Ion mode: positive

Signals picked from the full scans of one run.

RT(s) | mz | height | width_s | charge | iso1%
23 | 310.115 | 5.9e3 | 2 | - | -
23 | 138.055 | 5.3e3 | 2 | - | -
23 | 386.029 | 4.3e3 | 3 | - | -
23 | 479.058 | 3.7e3 | 3 | - | -
23 | 446.042 | 3.6e3 | 3 | - | -
23 | 308.092 | 3.0e3 | 2 | - | -
23 | 102.091 | 1.1e4 | 2 | - | -
23 | 317.195 | 1.0e4 | 2 | - | -
23 | 228.981 | 9.3e3 | 2 | - | -
23 | 311.974 | 3.9e3 | 2 | - | -
23 | 403.087 | 3.7e3 | 2 | - | -
23 | 488.263 | 3.6e3 | 3 | 1 | 45
23 | 803.159 | 3.1e3 | 2 | - | -
23 | 517.267 | 1.9e4 | 1 | 1 | 22
23 | 345.215 | 1.4e4 | 2 | - | -
23 | 263.018 | 1.4e4 | 3 | - | -
23 | 867.247 | 1.3e4 | 2 | 1 | 25
23 | 851.272 | 1.0e4 | 2 | 1 | 30
23 | 272.173 | 1.0e4 | 2 | - | -
23 | 343.213 | 9.5e3 | 2 | 1 | 20
23 | 374.218 | 8.6e3 | 2 | - | -
23 | 369.252 | 7.9e3 | 3 | 1 | 28
23 | 373.220 | 6.8e3 | 2 | - | -
23 | 363.190 | 5.7e3 | 2 | - | -
23 | 306.055 | 5.7e3 | 2 | - | -
23 | 375.226 | 5.1e3 | 3 | - | -
23 | 402.240 | 4.2e3 | 2 | - | -
23 | 431.240 | 3.8e3 | 2 | - | -
23 | 399.974 | 3.5e3 | 2 | - | -
23 | 303.207 | 3.5e3 | 1 | - | -
23 | 542.375 | 3.1e3 | 2 | - | -
23 | 301.045 | 3.0e3 | 1 | - | -
24 | 188.128 | 2.3e4 | 1 | - | -
24 | 228.081 | 2.3e4 | 2 | - | -
24 | 361.188 | 1.9e4 | 2 | - | -
24 | 324.059 | 1.8e4 | 2 | - | -
24 | 346.043 | 1.8e4 | 2 | - | -
24 | 136.062 | 1.4e4 | 2 | - | -
24 | 176.038 | 1.3e4 | 1 | - | -
24 | 139.086 | 1.0e4 | 2 | - | -
24 | 330.061 | 8.2e3 | 2 | 1 | 13
24 | 88.021 | 8.1e3 | 2 | - | -
24 | 152.057 | 7.4e3 | 3 | - | -
24 | 314.086 | 6.9e3 | 2 | - | -
24 | 189.129 | 6.5e3 | 2 | - | -
24 | 187.110 | 6.2e3 | 2 | - | -
24 | 125.070 | 6.2e3 | 1 | - | -
24 | 360.225 | 5.9e3 | 2 | - | -
24 | 461.276 | 5.4e3 | 1 | - | -
24 | 384.000 | 5.2e3 | 2 | - | -
24 | 194.049 | 4.9e3 | 2 | - | -
24 | 499.122 | 4.9e3 | 2 | - | -
24 | 245.115 | 4.7e3 | 1 | - | -
24 | 603.305 | 4.5e3 | 1 | 1 | 48
24 | 541.304 | 4.2e3 | 2 | - | -
24 | 293.948 | 4.0e3 | 3 | - | -
24 | 282.119 | 3.6e3 | 3 | - | -
24 | 629.110 | 3.6e3 | 1 | - | -
24 | 271.158 | 3.1e3 | 2 | - | -
24 | 364.141 | 3.0e3 | 2 | - | -
24 | 390.082 | 1.3e4 | 2 | - | -
24 | 172.134 | 1.0e4 | 2 | - | -
24 | 405.211 | 1.0e4 | 2 | - | -
24 | 334.118 | 9.5e3 | 2 | - | -
24 | 192.160 | 8.9e3 | 2 | - | -
24 | 316.105 | 8.0e3 | 2 | - | -
24 | 374.110 | 7.5e3 | 2 | - | -
24 | 238.039 | 7.0e3 | 2 | - | -
24 | 347.030 | 5.1e3 | 3 | - | -
24 | 363.005 | 4.6e3 | 4 | - | -
24 | 428.290 | 3.9e3 | 2 | - | -
24 | 173.092 | 3.7e3 | 2 | - | -
24 | 515.149 | 3.4e3 | 1 | - | -
24 | 332.889 | 3.1e3 | 3 | - | -
24 | 483.296 | 3.1e3 | 2 | - | -
24 | 205.102 | 1.7e4 | 2 | - | -
24 | 316.997 | 5.3e3 | 7 | - | -
24 | 223.965 | 4.3e3 | 10 | - | -
24 | 283.985 | 4.2e3 | 5 | - | -
24 | 207.986 | 3.8e3 | 9 | - | -
24 | 192.032 | 3.1e3 | 1 | - | -
25 | 161.981 | 8.0e3 | 7 | - | -
25 | 179.991 | 4.8e3 | 9 | - | -
25 | 147.113 | 4.0e3 | 7 | - | -
25 | 234.908 | 3.9e3 | 6 | - | -
25 | 193.931 | 8.8e3 | 8 | - | -
25 | 254.011 | 3.8e3 | 2 | - | -
25 | 136.932 | 2.1e4 | 8 | - | -
25 | 296.069 | 1.4e4 | 4 | 1 | 10
25 | 270.955 | 9.3e3 | 4 | - | -
26 | 292.200 | 5.2e3 | 4 | 1 | 14
26 | 265.023 | 7.4e3 | 5 | 1 | 8
26 | 204.998 | 7.1e3 | 6 | - | -
26 | 229.158 | 3.6e3 | 3 | - | -
26 | 218.151 | 3.6e3 | 3 | - | -
26 | 113.034 | 3.1e3 | 3 | - | -
27 | 195.970 | 2.4e4 | 10 | - | -
27 | 270.952 | 8.9e3 | 4 | - | -
27 | 112.007 | 3.1e3 | 4 | - | -
27 | 218.983 | 1.1e4 | 8 | - | -
28 | 646.043 | 7.2e3 | 7 | 1 | 20
28 | 236.995 | 3.8e3 | 3 | - | -
29 | 232.016 | 8.4e3 | 3 | - | -
29 | 172.977 | 4.5e3 | 6 | - | -
29 | 307.000 | 3.0e3 | 5 | - | -
29 | 123.040 | 5.8e3 | 7 | - | -
29 | 255.945 | 2.9e3 | 6 | - | -
29 | 266.892 | 2.9e3 | 3 | - | -
30 | 214.917 | 6.9e3 | 5 | - | -
30 | 169.048 | 3.1e3 | 6 | - | -
30 | 187.057 | 5.4e3 | 4 | - | -
30 | 427.096 | 3.1e3 | 4 | - | -
30 | 129.138 | 3.0e3 | 8 | - | -
31 | 159.969 | 9.1e3 | 6 | - | -
31 | 156.042 | 6.9e3 | 5 | - | -
31 | 316.105 | 4.1e3 | 2 | - | -
31 | 334.119 | 4.6e3 | 4 | - | -
31 | 374.106 | 3.1e3 | 2 | - | -
31 | 188.129 | 3.0e3 | 4 | - | -
31 | 141.001 | 1.7e4 | 1 | - | -
31 | 131.087 | 9.6e3 | 1 | - | -
31 | 88.022 | 8.2e3 | 2 | - | -
32 | 160.134 | 1.3e4 | 3 | 1 | 9
32 | 202.038 | 8.6e3 | 3 | - | -
32 | 653.104 | 3.1e3 | 2 | - | -
32 | 434.116 | 5.0e3 | 3 | 2 | 40
32 | 851.265 | 3.3e3 | 2 | - | -
32 | 205.100 | 2.2e4 | 1 | - | -
32 | 186.112 | 1.6e4 | 2 | - | -
32 | 515.146 | 1.1e4 | 2 | 2 | 40
32 | 189.124 | 6.8e3 | 2 | - | -
32 | 196.985 | 6.2e3 | 2 | - | -
32 | 517.258 | 3.7e3 | 2 | - | -
32 | 304.161 | 3.7e3 | 2 | - | -
32 | 263.012 | 3.4e3 | 3 | - | -
32 | 210.020 | 3.1e3 | 1 | - | -
33 | 324.058 | 2.4e4 | 2 | - | -
33 | 348.069 | 1.8e4 | 2 | - | -
33 | 361.184 | 1.6e4 | 1 | 1 | 14
33 | 346.041 | 1.4e4 | 3 | - | -
33 | 203.146 | 1.3e4 | 2 | - | -
33 | 228.081 | 1.3e4 | 2 | - | -
33 | 362.010 | 1.2e4 | 2 | - | -
33 | 596.172 | 8.7e3 | 2 | 2 | 44
33 | 192.159 | 7.2e3 | 2 | - | -
33 | 258.110 | 7.2e3 | 3 | - | -
33 | 172.132 | 6.9e3 | 2 | - | -
33 | 364.066 | 5.2e3 | 3 | - | -
33 | 371.114 | 5.2e3 | 1 | - | -
33 | 459.981 | 4.1e3 | 2 | - | -
33 | 403.033 | 3.3e3 | 2 | - | -
33 | 234.028 | 1.0e4 | 2 | - | -
33 | 206.033 | 6.7e3 | 3 | - | -
33 | 421.045 | 4.5e3 | 2 | - | -
33 | 229.049 | 3.7e3 | 2 | - | -
33 | 125.069 | 3.7e3 | 4 | - | -
33 | 237.027 | 2.2e4 | 2 | - | -
33 | 110.009 | 1.9e4 | 6 | - | -
33 | 170.012 | 1.9e4 | 3 | - | -
33 | 226.961 | 1.8e4 | 3 | - | -
33 | 152.001 | 1.6e4 | 2 | - | -
33 | 201.007 | 1.6e4 | 2 | - | -
33 | 110.974 | 1.3e4 | 3 | - | -
33 | 309.049 | 1.1e4 | 2 | - | -
33 | 136.023 | 1.0e4 | 2 | - | -
33 | 154.034 | 5.4e3 | 3 | - | -
33 | 173.010 | 4.3e3 | 2 | - | -
33 | 260.043 | 3.9e3 | 2 | - | -
33 | 297.014 | 3.6e3 | 2 | - | -
33 | 316.990 | 3.5e3 | 3 | - | -
33 | 252.988 | 3.2e3 | 2 | - | -
33 | 244.971 | 3.2e3 | 4 | - | -
33 | 223.008 | 3.2e3 | 3 | - | -
33 | 231.082 | 3.1e3 | 3 | - | -
34 | 113.964 | 2.2e4 | 179 | 1 | 6
34 | 346.997 | 1.6e4 | 3 | - | -
34 | 154.990 | 7.9e3 | 155 | - | -
34 | 277.032 | 7.5e3 | 3 | - | -
34 | 393.002 | 6.3e3 | 2 | - | -
34 | 365.005 | 4.4e3 | 2 | - | -
34 | 377.024 | 3.8e3 | 2 | - | -
34 | 459.013 | 3.0e3 | 3 | - | -
34 | 167.511 | 4.5e3 | 3 | - | -
34 | 158.505 | 4.5e3 | 3 | - | -
34 | 302.968 | 8.4e3 | 3 | - | -
34 | 96.044 | 6.7e3 | 2 | - | -
34 | 285.981 | 5.1e3 | 2 | - | -
34 | 313.050 | 2.9e3 | 6 | - | -
34 | 249.046 | 4.5e3 | 3 | - | -
35 | 308.089 | 7.3e3 | 3 | 1 | 16
35 | 135.027 | 4.1e3 | 3 | - | -
35 | 283.034 | 3.4e3 | 2 | - | -
35 | 337.052 | 2.9e3 | 2 | - | -
35 | 324.045 | 1.7e4 | 2 | 1 | 11
35 | 374.029 | 1.1e4 | 2 | - | -
35 | 401.064 | 5.2e3 | 3 | - | -
35 | 216.017 | 4.9e3 | 3 | - | -
35 | 439.011 | 3.8e3 | 2 | 1 | 30
35 | 193.003 | 2.3e4 | 3 | - | -
35 | 272.967 | 2.2e4 | 3 | - | -
35 | 357.036 | 2.1e4 | 2 | 1 | 18
35 | 409.000 | 1.7e4 | 2 | 1 | 11
35 | 311.031 | 1.3e4 | 2 | - | -
35 | 295.063 | 1.1e4 | 3 | - | -
35 | 156.021 | 8.7e3 | 2 | 2 | 16
35 | 120.019 | 5.8e3 | 3 | - | -
35 | 288.028 | 4.3e3 | 2 | 2 | 25
35 | 341.060 | 3.6e3 | 3 | - | -
35 | 327.001 | 3.4e3 | 1 | - | -
35 | 208.976 | 3.0e3 | 3 | - | -
36 | 205.021 | 1.8e4 | 3 | - | -
36 | 237.989 | 1.5e4 | 3 | - | -
36 | 117.519 | 9.2e3 | 3 | - | -
36 | 239.006 | 6.0e3 | 3 | - | -
36 | 108.513 | 5.2e3 | 2 | - | -
36 | 292.000 | 3.8e3 | 2 | - | -
36 | 94.040 | 3.3e3 | 3 | - | -
36 | 394.984 | 3.2e3 | 2 | - | -
36 | 207.022 | 3.1e3 | 2 | - | -
36 | 499.029 | 9.8e3 | 2 | - | -
36 | 126.524 | 4.1e3 | 3 | - | -
36 | 481.016 | 3.2e3 | 3 | - | -
37 | 362.994 | 3.4e3 | 4 | - | -
37 | 258.943 | 5.8e3 | 3 | - | -
37 | 203.222 | 3.4e3 | 3 | 1 | 16
37 | 317.981 | 2.9e3 | 6 | - | -
37 | 347.024 | 1.0e4 | 9 | - | -
37 | 422.026 | 8.7e3 | 10 | - | -
37 | 404.016 | 8.5e3 | 10 | 1 | 22
37 | 213.014 | 6.0e3 | 4 | - | -
38 | 139.986 | 3.6e3 | 8 | - | -
38 | 229.155 | 8.9e3 | 3 | 1 | 12
38 | 298.039 | 3.4e3 | 8 | - | -
38 | 257.979 | 3.0e3 | 2 | - | -
39 | 156.041 | 3.8e3 | 50 | - | -
39 | 255.945 | 2.9e3 | 4 | - | -
39 | 110.008 | 1.2e4 | 3 | - | -
39 | 282.119 | 1.5e4 | 3 | 1 | 12
40 | 150.076 | 5.6e3 | 3 | - | -
40 | 428.287 | 3.3e3 | 3 | 1 | 26
40 | 405.208 | 8.9e3 | 3 | 1 | 15
40 | 445.058 | 4.0e3 | 3 | - | -
40 | 110.034 | 1.4e4 | 1 | - | -
40 | 370.051 | 6.4e3 | 4 | 1 | 16
40 | 288.962 | 5.0e3 | 3 | - | -
40 | 202.516 | 4.9e3 | 6 | - | -
40 | 125.516 | 3.7e3 | 4 | - | -
40 | 269.529 | 7.6e3 | 3 | 2 | 25
40 | 278.020 | 4.3e3 | 3 | - | -
40 | 320.030 | 3.7e3 | 2 | - | -
40 | 158.153 | 3.6e3 | 4 | - | -
40 | 320.945 | 3.3e3 | 4 | - | -
40 | 280.092 | 2.9e3 | 3 | - | -
41 | 130.050 | 2.3e4 | 3 | - | -
41 | 273.041 | 8.4e3 | 4 | - | -
41 | 250.093 | 7.7e3 | 4 | - | -
41 | 255.003 | 6.6e3 | 8 | - | -
41 | 296.029 | 5.6e3 | 4 | - | -
41 | 257.063 | 4.0e3 | 4 | - | -
41 | 167.996 | 3.5e3 | 4 | - | -
41 | 343.020 | 3.4e3 | 3 | - | -
41 | 273.038 | 8.2e3 | 3 | - | -
41 | 232.013 | 7.0e3 | 4 | - | -
41 | 316.103 | 4.8e3 | 3 | - | -
41 | 334.113 | 4.3e3 | 5 | 1 | 17
41 | 445.053 | 3.4e3 | 5 | - | -
41 | 84.044 | 3.1e3 | 3 | - | -
41 | 241.156 | 9.5e3 | 5 | 1 | 15
41 | 165.048 | 3.1e3 | 7 | - | -
43 | 227.066 | 1.0e4 | 6 | 1 | 10
43 | 236.070 | 9.7e3 | 7 | - | -
43 | 128.951 | 1.5e4 | 212 | - | -
43 | 218.980 | 4.0e3 | 16 | - | -
44 | 165.045 | 3.0e3 | 2 | - | -
45 | 236.070 | 1.0e4 | 3 | - | -
45 | 255.942 | 5.2e3 | 5 | - | -
46 | 203.034 | 1.2e4 | 12 | - | -
46 | 298.044 | 4.4e3 | 12 | - | -
46 | 162.007 | 4.2e3 | 13 | - | -
46 | 255.000 | 4.0e3 | 3 | - | -
47 | 206.048 | 4.9e3 | 6 | - | -
47 | 309.999 | 4.6e3 | 9 | - | -
47 | 402.010 | 5.8e3 | 11 | - | -
48 | 118.122 | 6.0e3 | 14 | - | -
48 | 135.030 | 4.4e3 | 12 | - | -
48 | 291.986 | 3.1e3 | 9 | - | -
48 | 196.986 | 6.2e3 | 6 | - | -
48 | 180.539 | 6.0e3 | 7 | - | -
48 | 386.046 | 5.7e3 | 10 | 1 | 22
48 | 213.509 | 3.5e3 | 7 | - | -
48 | 231.029 | 3.2e3 | 6 | - | -
49 | 364.064 | 1.7e4 | 8 | - | -
49 | 236.073 | 1.1e4 | 3 | - | -
49 | 380.996 | 9.5e3 | 6 | 1 | 11
49 | 388.067 | 7.2e3 | 4 | - | -
49 | 412.981 | 6.6e3 | 7 | - | -
49 | 323.545 | 5.4e3 | 5 | 2 | 33
49 | 397.004 | 4.1e3 | 6 | - | -
49 | 258.130 | 4.0e3 | 11 | - | -
49 | 495.034 | 3.4e3 | 5 | 1 | 24
49 | 430.990 | 2.9e3 | 6 | - | -
49 | 346.019 | 1.1e4 | 6 | - | -
49 | 181.025 | 7.1e3 | 4 | - | -
49 | 264.554 | 3.0e3 | 5 | - | -
49 | 162.529 | 1.2e4 | 6 | 2 | 11
49 | 203.008 | 1.1e4 | 2 | - | -
49 | 210.019 | 7.6e3 | 6 | - | -
49 | 192.007 | 6.7e3 | 6 | - | -
49 | 590.090 | 3.6e3 | 5 | 1 | 29
50 | 171.534 | 2.2e4 | 6 | - | -
50 | 313.051 | 2.0e4 | 6 | 1 | 21
50 | 347.038 | 1.0e4 | 5 | - | -
50 | 573.099 | 7.4e3 | 5 | 1 | 28
50 | 625.064 | 3.5e3 | 4 | - | -
50 | 262.063 | 3.4e3 | 3 | - | -
50 | 345.001 | 3.4e3 | 6 | - | -
50 | 464.553 | 3.3e3 | 4 | - | -
50 | 264.051 | 1.3e4 | 5 | - | -
50 | 405.058 | 1.0e4 | 4 | - | -
50 | 251.084 | 8.4e3 | 6 | - | -
50 | 399.003 | 4.0e3 | 7 | - | -
50 | 527.093 | 3.9e3 | 4 | - | -
50 | 646.082 | 3.4e3 | 4 | - | -
51 | 301.077 | 3.5e3 | 9 | - | -
51 | 373.560 | 3.4e3 | 3 | - | -
51 | 464.098 | 1.4e4 | 3 | 1 | 17
51 | 562.065 | 3.1e3 | 3 | - | -
51 | 283.024 | 1.1e4 | 6 | - | -
51 | 121.064 | 5.7e3 | 4 | - | -
51 | 91.054 | 2.2e4 | 4 | 1 | 7
51 | 118.064 | 7.0e3 | 2 | - | -
51 | 615.208 | 3.1e3 | 5 | - | -
52 | 95.049 | 2.4e4 | 4 | - | -
52 | 204.061 | 9.9e3 | 4 | - | -
52 | 401.099 | 7.7e3 | 3 | - | -
52 | 250.054 | 3.9e3 | 2 | - | -
52 | 317.998 | 7.5e3 | 4 | 1 | 16
52 | 615.217 | 3.2e3 | 3 | - | -
52 | 349.986 | 4.8e3 | 5 | - | -
52 | 423.149 | 3.1e3 | 4 | 1 | 18
53 | 134.117 | 7.2e3 | 24 | - | -
54 | 344.059 | 5.4e3 | 6 | - | -
55 | 132.102 | 1.8e4 | 3 | - | -
55 | 322.076 | 5.7e3 | 5 | - | -
55 | 216.053 | 2.3e4 | 3 | - | -
55 | 86.096 | 1.6e4 | 3 | 1 | 7
56 | 279.092 | 7.0e3 | 59 | - | -
56 | 231.907 | 2.9e3 | 2 | - | -
57 | 236.073 | 1.5e4 | 9 | - | -
57 | 258.130 | 3.3e3 | 3 | - | -
58 | 257.979 | 9.4e3 | 9 | - | -
58 | 118.122 | 5.6e3 | 6 | - | -
58 | 176.036 | 1.9e4 | 3 | - | -
58 | 274.965 | 3.5e3 | 9 | - | -
60 | 268.020 | 3.9e3 | 4 | - | -
60 | 265.116 | 3.3e3 | 3 | - | -
60 | 301.143 | 1.6e4 | 3 | - | -
60 | 347.149 | 1.5e4 | 3 | 1 | 18
60 | 399.110 | 7.3e3 | 3 | 1 | 12
60 | 200.076 | 7.0e3 | 4 | - | -
60 | 360.181 | 6.5e3 | 3 | 1 | 27
60 | 229.087 | 6.1e3 | 2 | - | -
60 | 170.065 | 3.7e3 | 7 | - | -
60 | 259.114 | 3.4e3 | 4 | - | -
60 | 454.215 | 3.0e3 | 3 | 1 | 32
60 | 432.239 | 1.2e4 | 3 | 1 | 17
60 | 319.154 | 1.1e4 | 3 | - | -
60 | 385.129 | 1.1e4 | 7 | 1 | 27
60 | 470.185 | 9.0e3 | 3 | 1 | 22
60 | 233.043 | 7.4e3 | 4 | - | -
60 | 292.083 | 5.2e3 | 4 | - | -
60 | 232.026 | 4.6e3 | 4 | - | -
60 | 318.016 | 4.4e3 | 5 | - | -
60 | 265.113 | 3.6e3 | 3 | - | -
60 | 317.116 | 3.3e3 | 2 | - | -
60 | 488.195 | 3.3e3 | 3 | 1 | 21
60 | 331.172 | 3.2e3 | 3 | - | -
60 | 251.055 | 3.1e3 | 2 | - | -
60 | 247.096 | 3.0e3 | 4 | - | -
61 | 275.090 | 1.1e4 | 5 | - | -
61 | 234.065 | 9.2e3 | 4 | 1 | 10
61 | 327.053 | 6.0e3 | 4 | - | -
61 | 364.139 | 4.7e3 | 3 | - | -
61 | 300.006 | 9.0e3 | 4 | - | -
61 | 359.041 | 5.8e3 | 5 | - | -
61 | 343.066 | 3.2e3 | 5 | - | -
61 | 88.953 | 2.1e4 | 1 | - | -
61 | 188.922 | 1.3e4 | 2 | - | -
61 | 77.039 | 1.2e4 | 2 | - | -
61 | 194.154 | 1.2e4 | 6 | - | -
61 | 350.837 | 8.8e3 | 1 | - | -
61 | 280.097 | 7.4e3 | 2 | - | -
61 | 231.907 | 7.3e3 | 10 | - | -
61 | 151.035 | 6.8e3 | 24 | - | -
61 | 428.006 | 4.3e3 | 2 | - | -
61 | 165.981 | 3.2e3 | 2 | - | -
62 | 613.159 | 3.5e3 | 5 | 1 | 29
63 | 307.083 | 1.2e4 | 6 | 2 | 28
63 | 326.056 | 5.2e3 | 4 | 2 | 29
63 | 298.040 | 4.6e3 | 2 | - | -
